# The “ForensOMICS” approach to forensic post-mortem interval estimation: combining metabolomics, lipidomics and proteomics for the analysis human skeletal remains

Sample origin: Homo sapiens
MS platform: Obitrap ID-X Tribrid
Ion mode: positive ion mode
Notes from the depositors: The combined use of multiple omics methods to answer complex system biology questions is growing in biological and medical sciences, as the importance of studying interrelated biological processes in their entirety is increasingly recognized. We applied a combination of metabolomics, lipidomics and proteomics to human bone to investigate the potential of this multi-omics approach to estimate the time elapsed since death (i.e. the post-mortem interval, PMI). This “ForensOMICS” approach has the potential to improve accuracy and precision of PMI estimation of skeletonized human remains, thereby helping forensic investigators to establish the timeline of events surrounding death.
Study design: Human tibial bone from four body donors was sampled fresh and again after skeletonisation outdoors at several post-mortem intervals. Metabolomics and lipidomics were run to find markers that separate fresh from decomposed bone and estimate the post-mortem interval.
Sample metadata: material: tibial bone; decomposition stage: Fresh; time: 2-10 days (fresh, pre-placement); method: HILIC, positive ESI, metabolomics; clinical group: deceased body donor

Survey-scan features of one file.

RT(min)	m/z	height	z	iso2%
7.70	367.161	1.8e5	1	-
7.70	442.240	1.0e5	-	-
7.70	296.123	6.8e4	-	-
7.72	603.161	9.2e4	1	-
7.72	315.213	7.2e4	-	-
7.73	572.231	2.6e5	1	-
7.73	595.307	1.6e5	1	-
7.73	594.213	6.3e4	1	-
7.74	297.191	2.1e5	1	-
7.74	173.462	6.4e4	-	-
7.75	210.123	7.9e4	-	-
7.75	182.985	5.7e4	-	-
7.75	235.118	4.6e4	-	-
7.77	141.958	1.2e5	-	-
7.77	328.160	6.4e4	-	-
7.79	540.276	4.8e4	-	-
7.79	570.338	4.8e4	-	-
7.79	285.191	4.8e4	-	-
7.81	131.117	8.0e4	-	-
7.81	441.197	4.8e4	-	-
7.82	304.176	7.6e4	-	-
7.82	721.504	5.7e4	-	-
7.83	118.086	2.9e5	1	-
7.83	288.191	8.7e4	-	-
7.83	430.265	5.0e4	-	-
7.84	526.312	9.3e4	1	-
7.84	611.313	7.7e4	1	-
7.84	125.986	7.3e4	-	-
7.84	345.187	5.1e4	-	-
7.84	258.180	4.7e4	-	-
7.84	271.176	4.7e4	-	-
7.85	230.160	6.3e4	-	-
7.86	383.192	6.1e4	-	-
7.87	104.107	1.0e5	-	-
7.87	240.133	7.4e4	-	-
7.88	188.127	1.9e5	1	-
7.88	230.185	1.2e5	-	-
7.88	200.127	6.3e4	-	-
7.90	313.150	1.3e5	1	-
7.90	343.005	5.1e4	-	-
7.90	400.186	4.7e4	-	-
7.95	444.056	3.1e5	1	103
7.95	179.040	2.5e5	-	-
7.95	499.056	2.3e5	1	71
7.95	497.059	1.7e5	1	-
7.95	289.040	1.7e5	-	-
7.95	395.047	1.2e5	-	-
7.95	442.059	1.2e5	-	-
7.95	550.061	9.8e4	-	-
7.95	344.041	7.8e4	-	-
7.95	503.050	7.7e4	-	-
7.95	181.037	6.3e4	-	-
7.95	495.062	6.0e4	-	-
7.95	609.056	5.4e4	-	-
7.95	418.553	5.2e4	-	-
7.95	397.044	5.1e4	-	-
7.95	870.076	5.1e4	-	-
7.96	342.044	3.1e5	-	-
7.96	393.050	2.7e5	-	-
7.96	391.053	2.6e5	-	-
7.96	552.058	2.5e5	-	-
7.96	177.043	2.4e5	-	-
7.96	554.055	2.2e5	1	32
7.96	448.050	2.1e5	-	-
7.96	553.057	2.0e5	-	-
7.96	551.060	1.5e5	-	-
7.96	874.070	1.2e5	1	70
7.96	389.056	1.2e5	-	-
7.96	873.072	1.2e5	-	-
7.96	872.073	1.0e5	-	-
7.96	605.061	9.9e4	1	80
7.96	450.047	8.6e4	-	-
7.96	707.074	8.0e4	-	-
7.96	339.048	7.9e4	-	-
7.96	232.043	7.4e4	-	-
7.96	365.550	6.8e4	-	-
7.96	230.046	6.4e4	-	-
7.96	366.548	5.8e4	-	-
7.96	871.075	5.8e4	-	-
7.96	980.077	5.7e4	1	80
7.96	721.053	5.1e4	-	-
7.96	392.051	5.0e4	-	-
7.97	419.551	5.7e4	-	-
7.97	364.551	4.9e4	-	-
8.02	571.929	1.1e5	-	-
8.02	564.357	8.7e4	-	-
8.02	549.916	8.0e4	2	-
8.02	687.431	7.1e4	2	-
8.02	645.965	7.1e4	-	-
8.02	527.903	6.8e4	-	-
8.02	667.979	6.8e4	-	-
8.02	583.322	6.5e4	-	-
8.02	229.154	5.5e4	-	-
8.02	756.031	5.4e4	-	-
8.02	709.443	5.3e4	-	-
8.02	860.664	5.1e4	-	-
8.02	643.404	5.0e4	-	-
8.03	659.480	2.1e5	2	-
8.03	703.506	1.9e5	2	-
8.03	623.451	1.0e5	-	-
